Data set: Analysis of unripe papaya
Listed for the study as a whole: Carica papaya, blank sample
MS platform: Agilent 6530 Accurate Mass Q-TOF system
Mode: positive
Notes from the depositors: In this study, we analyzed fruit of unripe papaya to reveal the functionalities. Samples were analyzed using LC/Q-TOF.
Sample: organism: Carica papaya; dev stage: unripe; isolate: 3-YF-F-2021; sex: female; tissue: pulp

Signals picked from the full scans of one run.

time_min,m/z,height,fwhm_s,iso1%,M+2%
22.93,244.188,8.3e3,3,19,-
23.09,264.230,8.5e3,4,23,-
23.21,141.958,4.9e3,182,-,-
23.51,191.163,1.3e4,7,15,-
23.53,59.050,5.4e3,7,-,-
23.55,163.131,4.5e3,22,-,-
23.58,163.074,1.3e4,8,-,-
23.58,261.109,4.6e3,8,-,-
23.73,115.075,4.7e3,6,-,-
23.74,221.136,4.5e3,6,-,-
23.79,151.034,5.0e3,226,-,-
23.95,308.207,4.3e3,3,25,-
23.96,308.205,4.4e3,6,-,-
24.06,163.075,7.9e4,13,11,-
24.28,262.112,8.5e3,9,18,-
24.29,277.082,1.2e4,10,16,13
24.29,270.168,9.4e3,10,-,-
24.30,239.127,2.6e5,7,14,2
24.30,163.075,2.0e5,7,10,1
24.30,261.108,5.8e4,10,-,-
24.30,59.050,2.2e4,7,-,-
24.31,117.090,2.7e4,7,8,-
24.42,206.145,4.8e3,7,20,-
24.42,87.044,1.5e4,7,6,-
24.42,163.129,6.8e3,72,-,-
24.43,222.168,8.7e3,7,-,-
24.44,205.142,3.6e4,7,-,-
24.79,274.272,1.3e4,5,18,-
24.82,228.194,3.1e4,16,16,3
24.90,192.137,4.7e3,6,-,-
25.00,237.111,6.7e3,6,14,-
25.34,223.062,4.5e3,6,-,-
25.36,158.153,1.9e4,6,-,-
25.36,115.075,1.2e4,6,-,-
25.38,272.256,4.4e3,5,19,-
25.38,237.111,2.0e4,7,-,-
25.50,249.204,7.0e3,9,23,-
25.56,219.186,1.2e4,6,-,-
25.63,261.108,4.3e3,14,-,-
26.07,214.251,4.5e3,6,-,-
26.12,426.137,6.6e3,7,-,-
26.13,281.100,5.5e3,6,-,-
26.13,445.231,2.6e4,6,29,-
26.13,105.070,8.5e3,5,13,-
26.14,387.179,3.6e5,5,22,4
26.14,404.205,3.6e5,5,22,4
26.14,425.133,2.6e4,7,-,-
26.14,409.160,1.6e4,6,25,6
26.14,121.064,8.9e3,6,14,-
26.14,418.220,5.0e4,7,25,-
26.14,267.121,1.5e4,6,20,4
26.14,513.242,8.6e3,8,-,-
26.14,432.233,7.1e3,7,-,-
26.14,431.214,5.6e3,8,-,-
26.14,369.168,5.1e3,5,-,-
26.16,178.121,5.9e3,6,19,-
26.24,109.998,6.6e3,1,-,-
26.26,127.061,6.5e3,3,-,-
26.26,388.161,4.6e3,2,-,-
26.28,239.113,6.2e3,2,-,-
26.29,110.003,7.0e3,2,-,-
26.29,163.066,6.7e3,2,-,-
26.29,404.204,4.9e3,3,26,-
26.33,239.127,6.8e3,323,-,-
26.38,163.074,6.7e3,156,-,-
26.60,387.178,1.5e4,5,-,-
26.66,163.131,4.7e3,147,-,-
26.77,110.008,7.3e3,236,-,-
26.82,151.034,5.0e3,204,-,-
26.97,177.053,1.1e4,6,-,-
26.97,223.096,4.8e3,6,-,-
26.97,149.022,6.7e3,7,-,-
27.00,127.072,8.1e3,308,-,-
27.06,302.303,1.9e4,5,22,-
27.24,327.006,1.3e4,7,13,101
27.24,331.000,5.1e3,6,15,15
27.55,393.283,5.9e3,5,-,-
27.63,107.070,5.8e3,6,-,-
27.65,219.194,9.5e3,6,16,-
27.77,520.337,8.1e3,5,29,-
27.79,415.209,1.6e4,6,34,-
27.79,432.235,1.5e4,5,-,-
27.79,446.251,4.6e3,5,-,-
28.01,129.127,1.2e4,6,-,-
28.02,111.116,6.9e3,6,12,-
28.12,520.337,3.1e4,5,31,6
28.64,285.154,4.5e3,6,-,-
28.64,199.168,2.9e4,6,14,-
28.65,111.116,2.0e4,6,-,-
28.93,497.341,7.5e3,5,21,-
28.94,496.338,2.8e4,5,-,-
28.97,231.158,1.4e4,6,16,-
29.12,304.298,4.5e4,5,24,-
29.26,297.081,5.8e3,5,-,-
29.26,223.063,5.1e3,5,-,-
29.35,330.335,3.8e4,5,21,3
29.39,270.313,1.1e4,7,24,-
29.44,515.363,4.8e3,7,63,-
29.55,493.350,8.1e3,7,19,-
29.63,471.337,1.2e4,7,46,-
